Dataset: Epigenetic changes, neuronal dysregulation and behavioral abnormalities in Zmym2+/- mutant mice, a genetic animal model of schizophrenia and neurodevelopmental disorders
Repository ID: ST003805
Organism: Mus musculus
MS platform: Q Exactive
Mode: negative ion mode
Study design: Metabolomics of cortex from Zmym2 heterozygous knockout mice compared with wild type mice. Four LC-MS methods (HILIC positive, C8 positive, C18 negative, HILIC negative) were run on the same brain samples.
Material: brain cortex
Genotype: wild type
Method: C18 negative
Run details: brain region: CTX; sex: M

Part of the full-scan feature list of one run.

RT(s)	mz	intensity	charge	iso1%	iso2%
42	231.022	5.6e5	-	-	-
42	585.216	4.9e5	-	-	-
42	591.249	4.7e5	-	-	-
42	243.956	4.4e5	-	-	-
42	317.039	4.4e5	-	-	-
42	259.930	3.6e5	-	-	-
42	517.214	3.5e5	-	-	-
42	402.164	3.4e5	-	-	-
42	321.130	3.3e5	-	-	-
42	266.088	3.2e5	-	-	-
42	381.110	1.9e6	1	16	17
42	569.211	1.5e6	-	-	-
42	255.077	1.4e6	-	-	-
42	288.974	1.3e6	-	-	-
42	279.026	1.2e6	-	-	-
42	386.146	1.2e6	-	-	-
42	273.000	1.2e6	-	-	-
42	527.164	1.1e6	-	-	-
42	329.112	9.7e5	-	-	-
42	275.124	8.0e5	-	-	-
42	779.355	7.8e5	-	-	-
42	229.082	7.8e5	-	-	-
42	302.101	7.0e5	-	-	-
42	241.059	6.8e5	-	-	-
42	543.061	6.8e5	-	-	-
42	527.087	6.1e5	-	-	-
42	239.016	5.4e5	-	-	-
42	403.148	4.9e5	-	-	-
42	339.062	4.5e5	-	-	-
42	658.156	4.4e5	-	-	-
42	773.299	4.3e5	-	-	-
42	397.114	4.1e5	-	-	-
42	146.283	4.0e5	-	-	-
42	326.109	3.9e5	-	-	-
42	296.038	3.6e5	-	-	-
42	664.210	3.5e5	-	-	-
42	410.127	3.3e5	-	-	-
42	674.131	3.3e5	-	-	-
43	448.092	1.3e6	-	-	-
43	537.006	1.1e6	-	-	-
43	189.051	1.1e6	-	-	-
43	521.032	9.8e5	-	-	-
43	160.061	8.8e5	-	-	-
43	346.987	8.4e5	-	-	-
43	652.179	8.3e5	-	-	-
43	694.226	7.7e5	-	-	-
43	767.244	7.3e5	-	-	-
43	242.051	6.3e5	-	-	-
43	203.067	5.8e5	-	-	-
43	438.142	5.4e5	-	-	-
43	396.018	5.3e5	-	-	-
43	488.161	4.9e5	-	-	-
43	819.242	4.9e5	-	-	-
43	612.115	4.7e5	-	-	-
43	668.075	4.4e5	-	-	-
43	215.032	4.3e5	-	-	-
43	470.130	3.9e5	-	-	-
43	783.249	3.7e5	-	-	-
43	396.095	3.5e5	-	-	-
43	646.124	2.0e6	1	17	23
43	507.149	8.5e5	-	-	-
43	386.130	8.3e5	-	-	-
43	270.076	7.5e5	-	-	-
43	777.194	6.9e5	-	-	-
43	233.077	6.7e5	-	-	-
43	394.102	5.6e5	-	-	-
43	829.191	3.8e5	-	-	-
43	335.994	3.8e5	-	-	-
43	508.128	3.6e5	-	-	-
43	436.112	3.2e5	-	-	-
43	145.810	3.0e5	-	-	-
43	466.123	2.1e6	1	14	-
43	563.156	1.3e6	-	-	-
43	116.072	1.0e6	-	-	-
43	114.056	8.7e5	-	-	-
43	521.109	8.0e5	-	-	-
43	345.097	7.2e5	-	-	-
43	260.088	5.0e5	-	-	-
43	704.175	4.8e5	-	-	-
43	746.222	4.0e5	-	-	-
43	431.107	3.2e5	-	-	-
43	261.072	1.9e6	1	19	-
43	761.189	1.7e6	1	30	25
43	399.118	1.6e6	-	-	-
43	771.139	1.4e6	-	-	-
43	813.186	1.3e6	1	25	27
43	698.120	6.1e5	-	-	-
43	738.156	5.7e5	-	-	-
43	181.029	5.6e5	-	-	-
43	740.167	5.6e5	-	-	-
43	459.140	5.6e5	-	-	-
43	615.152	5.4e5	-	-	-
43	502.049	5.1e5	-	-	-
43	404.131	4.9e5	-	-	-
43	81.953	4.2e5	-	-	-
43	478.059	4.1e5	-	-	-
44	364.092	2.6e6	1	18	-
44	515.054	2.2e6	1	14	-
44	380.091	2.1e6	-	-	-
44	390.041	7.7e5	-	-	-
44	250.020	6.7e5	-	-	-
44	302.073	5.4e5	-	-	-
44	461.008	4.6e5	-	-	-
44	385.103	4.5e5	-	-	-
44	570.066	4.4e5	-	-	-
44	559.098	4.2e5	-	-	-
44	773.137	3.6e5	-	-	-
44	752.078	3.4e5	-	-	-
44	70.014	3.0e5	-	-	-
44	70.015	3.0e5	-	-	-
44	503.043	2.9e5	-	-	-
44	146.050	2.7e6	-	-	-
44	271.060	2.5e6	-	-	-
44	557.102	2.0e6	-	-	-
44	125.004	2.0e6	-	-	-
44	807.131	1.6e6	-	-	-
44	274.104	1.6e6	-	-	-
44	765.085	1.5e6	1	21	26
44	257.044	1.5e6	-	-	-
44	133.027	1.4e6	-	-	-
44	106.981	1.4e6	-	-	-
44	640.069	1.3e6	-	-	-
44	146.028	1.1e6	-	-	-
44	279.083	9.9e5	-	-	-
44	186.970	8.6e5	-	-	-
44	288.083	6.6e5	-	-	-
44	283.078	4.8e5	-	-	-
44	132.234	4.4e5	-	-	-
44	181.984	4.1e5	-	-	-
44	229.046	3.8e5	-	-	-
44	642.066	3.2e5	-	-	-
44	131.828	2.9e5	-	-	-
44	328.082	2.9e5	-	-	-
44	430.954	1.3e6	-	-	-
44	116.072	1.2e6	-	-	-
44	434.082	1.1e6	-	-	-
44	603.071	7.4e5	-	-	-
44	231.098	6.5e5	-	-	-
44	372.114	6.5e5	-	-	-
44	358.092	5.4e5	-	-	-
44	597.017	5.2e5	-	-	-
44	358.033	4.4e5	-	-	-
44	304.061	3.0e5	-	-	-
45	550.094	2.0e6	-	-	-
45	736.158	2.0e6	1	35	-
45	146.064	9.4e5	-	-	-
45	167.021	7.6e5	-	-	-
45	447.059	6.1e5	-	-	-
45	265.067	5.0e5	-	-	-
45	441.946	4.2e5	-	-	-
45	771.062	3.8e5	-	-	-
45	648.171	1.1e6	-	-	-
45	330.069	8.9e5	-	-	-
45	257.078	8.4e5	-	-	-
45	809.129	3.3e5	-	-	-
45	280.026	3.1e5	-	-	-
45	472.002	1.4e6	-	-	-
45	773.186	1.1e6	-	-	-
45	657.127	8.5e5	1	33	-
45	305.570	6.0e5	-	-	-
45	429.093	5.1e5	-	-	-
45	646.047	3.4e5	-	-	-
45	523.157	9.4e5	-	-	-
45	700.168	7.3e5	-	-	-
45	401.105	6.6e5	-	-	-
45	825.183	6.3e5	-	-	-
45	405.040	5.5e5	-	-	-
45	354.061	4.8e5	-	-	-
45	247.057	4.5e5	-	-	-
45	413.142	4.0e5	-	-	-
45	722.033	3.8e5	-	-	-
46	613.138	2.1e6	1	20	-
46	236.004	2.1e6	-	-	-
46	575.153	2.0e6	1	28	-
46	471.070	1.8e6	-	-	-
46	675.179	1.8e6	1	36	-
46	414.126	1.8e6	-	-	-
46	767.131	1.7e6	-	-	-
46	390.115	1.7e6	-	-	-
46	408.092	1.5e6	1	33	-
46	268.070	9.9e5	-	-	-
46	304.078	9.3e5	-	-	-
46	379.099	9.1e5	-	-	-
46	130.999	9.1e5	-	-	-
46	132.046	8.7e5	-	-	-
46	450.139	7.4e5	-	-	-
46	132.016	7.3e5	-	-	-
46	532.113	7.2e5	-	-	-
46	785.183	7.1e5	-	-	-
46	357.069	6.8e5	-	-	-
46	279.053	6.7e5	-	-	-
46	411.983	5.5e5	-	-	-
46	783.136	4.7e5	-	-	-
46	414.069	4.6e5	-	-	-
46	389.131	3.9e5	-	-	-
46	193.035	3.2e5	-	-	-
46	221.974	2.6e6	-	-	-
46	226.996	2.2e6	-	-	-
46	300.039	2.0e6	-	-	-
46	140.986	1.4e6	-	-	-
46	254.034	1.3e6	-	-	-
46	148.044	9.6e5	-	-	-
46	298.023	8.9e5	-	-	-
46	334.045	7.8e5	-	-	-
46	117.019	7.8e5	-	-	-
46	75.008	7.7e5	-	-	-
46	441.089	7.1e5	-	-	-
46	342.068	6.9e5	-	-	-
46	511.142	6.7e5	-	-	-
46	243.956	6.5e5	-	-	-
46	228.993	5.2e5	-	-	-
46	92.025	4.4e5	-	-	-
46	404.043	3.7e5	-	-	-
46	183.016	3.4e5	-	-	-
46	634.065	1.0e6	-	-	-
46	152.002	9.4e5	-	-	-
46	108.020	9.4e5	-	-	-
46	567.102	8.9e5	-	-	-
46	112.988	8.6e5	-	-	-
46	236.023	6.9e5	-	-	-
46	415.101	6.8e5	-	-	-
46	276.040	5.4e5	-	-	-
46	759.080	5.3e5	-	-	-
46	136.028	5.0e5	-	-	-
46	283.068	4.1e5	-	-	-
46	309.046	3.8e5	-	-	-
46	428.097	2.4e6	-	-	-
46	99.009	2.2e6	-	-	-
46	633.129	1.9e6	-	-	-
46	244.022	1.5e6	-	-	-
46	237.989	9.1e5	-	-	-
46	503.092	8.9e5	-	-	-
46	189.004	7.2e5	-	-	-
46	167.997	6.8e5	-	-	-
46	795.182	6.0e5	-	-	-
46	152.023	4.3e5	-	-	-
47	527.102	1.9e6	-	-	-
47	111.020	1.7e6	-	-	-
47	258.038	1.4e6	-	-	-
47	380.061	1.4e6	-	-	-
47	435.054	1.4e6	-	-	-
47	607.027	1.3e6	-	-	-
47	290.088	1.1e6	-	-	-
47	249.003	1.0e6	-	-	-
47	667.966	9.0e5	-	-	-
47	444.057	8.4e5	-	-	-
47	230.007	8.0e5	-	-	-
47	231.062	6.6e5	-	-	-
47	124.988	6.4e5	-	-	-
47	302.099	6.0e5	-	-	-
47	187.072	5.5e5	-	-	-
47	366.067	5.5e5	-	-	-
47	328.931	4.6e5	-	-	-
47	414.047	2.3e6	-	-	-
47	451.049	2.0e6	-	-	-
47	463.027	1.4e6	-	-	-
47	731.107	1.3e6	-	-	-
47	406.019	1.2e6	-	-	-
47	476.092	1.2e6	-	-	-
47	243.966	1.1e6	-	-	-
47	233.007	1.1e6	-	-	-
47	444.032	9.1e5	-	-	-
47	223.980	8.8e5	-	-	-
47	350.072	7.9e5	-	-	-
47	536.068	7.3e5	-	-	-
47	705.006	7.1e5	-	-	-
47	280.035	6.7e5	-	-	-
47	170.046	6.2e5	-	-	-
47	376.878	6.1e5	-	-	-
47	217.082	4.2e5	-	-	-
47	362.050	1.8e6	-	-	-
47	662.156	1.7e6	1	36	-
47	644.066	1.7e6	-	-	-
47	302.051	1.7e6	-	-	-
47	560.139	1.5e6	-	-	-
47	71.013	1.4e6	-	-	-
47	542.952	1.1e6	-	-	-
47	253.050	1.0e6	-	-	-
47	382.100	8.1e5	-	-	-
47	783.996	7.6e5	-	-	-
47	561.003	7.2e5	-	-	-
47	349.054	6.6e5	-	-	-
47	277.037	6.4e5	-	-	-
47	341.943	5.5e5	-	-	-
47	424.048	5.5e5	-	-	-
47	598.138	4.1e5	-	-	-
47	320.062	2.6e6	1	13	-
47	175.037	2.2e6	-	-	-
47	533.102	2.0e6	-	-	-
47	163.025	1.7e6	-	-	-
47	273.001	1.4e6	-	-	-
47	231.032	1.1e6	-	-	-
47	205.035	1.1e6	-	-	-
47	222.955	1.1e6	-	-	-
47	425.063	1.0e6	-	-	-
47	261.037	9.5e5	-	-	-
47	239.034	9.4e5	-	-	-
47	609.870	8.1e5	-	-	-
47	103.004	8.0e5	-	-	-
47	452.003	5.9e5	-	-	-
47	294.006	5.7e5	-	-	-
47	593.122	5.4e5	-	-	-
47	521.969	4.5e5	-	-	-
47	329.004	4.3e5	-	-	-
48	112.040	2.0e6	-	-	-
48	178.965	1.6e6	-	-	-
48	187.042	1.5e6	-	-	-
48	336.016	1.5e6	-	-	-
48	447.817	1.5e6	-	-	-
48	307.007	1.4e6	-	-	-
48	617.028	1.3e6	-	-	-
48	388.065	1.2e6	-	-	-
48	301.052	1.2e6	-	-	-
48	613.890	1.0e6	-	-	-
48	94.981	9.4e5	-	-	-
48	223.001	8.3e5	-	-	-
48	775.944	8.3e5	-	-	-
48	475.988	7.5e5	-	-	-
48	198.991	7.4e5	-	-	-
48	484.986	7.3e5	-	-	-
48	268.983	6.9e5	-	-	-
48	80.965	6.5e5	-	-	-
48	164.986	6.4e5	-	-	-
48	505.072	6.1e5	-	-	-
48	240.051	5.8e5	-	-	-
48	742.043	5.5e5	-	-	-
48	174.349	5.2e5	-	-	-
48	222.992	5.2e5	-	-	-
48	105.019	5.1e5	-	-	-
48	588.074	5.1e5	-	-	-
48	206.960	5.0e5	-	-	-
48	230.035	4.8e5	-	-	-
48	635.872	4.7e5	-	-	-
48	182.977	4.1e5	-	-	-
48	503.996	3.9e5	-	-	-
48	150.970	2.7e6	-	-	-
48	138.970	2.6e6	-	-	-
48	226.012	2.2e6	-	-	-
48	208.976	2.1e6	-	-	-
48	504.052	1.8e6	-	-	-
48	226.987	1.7e6	-	-	-
48	579.072	1.5e6	-	-	-
48	538.117	1.3e6	-	-	-
48	677.967	1.2e6	-	-	-
48	154.975	1.2e6	-	-	-
48	320.047	7.7e5	-	-	-
48	499.036	6.6e5	-	-	-
48	230.991	6.6e5	-	-	-
48	168.981	6.2e5	-	-	-
48	439.920	5.7e5	-	-	-
48	357.992	5.4e5	-	-	-
48	286.057	4.6e5	-	-	-
48	431.023	4.5e5	-	-	-
48	723.056	4.4e5	-	-	-
48	218.103	3.4e5	-	-	-
48	364.944	2.7e6	-	-	-
48	552.952	2.6e6	-	-	-
48	398.026	2.5e6	-	-	-
48	488.876	2.5e6	-	-	-
48	172.991	2.4e6	-	-	-
48	473.080	2.1e6	-	-	-
48	273.038	2.0e6	-	-	-
48	220.976	1.8e6	-	-	-
48	417.021	1.6e6	-	-	-
48	242.981	1.5e6	-	-	-
48	650.928	1.1e6	-	-	-
48	240.966	1.1e6	-	-	-
48	541.788	1.0e6	-	-	-
48	212.971	1.0e6	-	-	-
48	178.940	9.2e5	-	-	-
48	162.970	9.0e5	-	-	-
48	586.853	8.5e5	-	-	-
48	604.069	8.1e5	-	-	-
48	294.927	7.8e5	-	-	-
48	491.058	7.5e5	-	-	-
48	428.857	7.5e5	-	-	-
48	599.018	7.4e5	-	-	-
48	492.931	6.5e5	-	-	-
48	97.959	6.0e5	-	-	-
48	530.067	5.9e5	-	-	-
48	715.005	5.6e5	-	-	-
48	92.227	5.4e5	-	-	-
48	186.965	4.2e5	-	-	-
48	238.986	3.6e5	-	-	-
49	560.078	2.3e6	-	-	-
49	231.027	2.2e6	-	-	-
49	152.986	2.1e6	-	-	-
49	404.060	2.0e6	-	-	-
49	443.811	1.9e6	-	-	-
49	210.992	1.6e6	-	-	-
49	510.858	1.1e6	-	-	-
49	188.986	1.0e6	-	-	-
49	522.941	1.0e6	-	-	-
49	330.879	9.8e5	-	-	-
49	526.824	9.6e5	-	-	-
49	250.950	9.4e5	-	-	-
49	639.764	9.3e5	-	-	-
49	462.921	8.7e5	-	-	-
49	166.965	8.5e5	-	-	-
49	541.033	8.3e5	-	-	-
